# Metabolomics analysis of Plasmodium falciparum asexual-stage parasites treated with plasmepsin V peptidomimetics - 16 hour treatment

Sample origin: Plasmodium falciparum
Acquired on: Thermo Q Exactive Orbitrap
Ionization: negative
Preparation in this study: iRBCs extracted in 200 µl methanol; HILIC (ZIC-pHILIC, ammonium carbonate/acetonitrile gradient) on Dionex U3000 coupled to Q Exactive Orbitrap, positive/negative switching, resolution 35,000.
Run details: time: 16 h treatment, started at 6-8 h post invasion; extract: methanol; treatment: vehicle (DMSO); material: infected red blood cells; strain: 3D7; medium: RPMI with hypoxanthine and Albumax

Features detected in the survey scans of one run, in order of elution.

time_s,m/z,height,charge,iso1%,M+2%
149,122.977,1.0e5,-,-,-
149,206.970,7.1e4,-,-,-
149,119.050,5.5e4,-,-,-
150,188.917,6.2e4,-,-,-
150,144.987,5.1e4,-,-,-
151,303.909,1.3e5,-,-,-
151,833.746,9.3e4,-,-,-
151,739.762,8.6e4,-,-,-
151,112.986,7.5e4,-,-,-
151,239.140,6.2e4,-,-,-
151,772.747,5.9e4,-,-,-
152,944.025,8.3e4,-,-,-
152,931.196,6.9e4,-,-,-
152,817.399,6.2e4,-,-,-
153,325.904,7.7e4,-,-,-
153,236.105,5.3e4,-,-,-
154,188.911,9.5e4,-,-,-
154,122.952,7.1e4,-,-,-
154,727.781,7.0e4,-,-,-
154,700.484,5.9e4,-,-,-
155,188.962,8.9e4,-,-,-
155,683.820,8.8e4,-,-,-
155,91.639,8.0e4,-,-,-
155,504.860,7.9e4,-,-,-
155,122.958,7.5e4,-,-,-
155,207.139,6.2e4,-,-,-
155,105.936,5.0e4,-,-,-
156,686.280,1.1e5,-,-,-
156,224.166,1.1e5,-,-,-
156,233.103,8.6e4,-,-,-
157,1049.988,7.1e4,-,-,-
157,220.147,6.1e4,-,-,-
157,939.708,5.9e4,-,-,-
157,144.111,5.3e4,-,-,-
158,838.059,1.3e5,-,-,-
159,129.056,5.5e4,-,-,-
159,732.429,5.3e4,-,-,-
159,143.072,5.1e4,-,-,-
160,1089.640,7.2e4,-,-,-
160,141.982,7.1e4,-,-,-
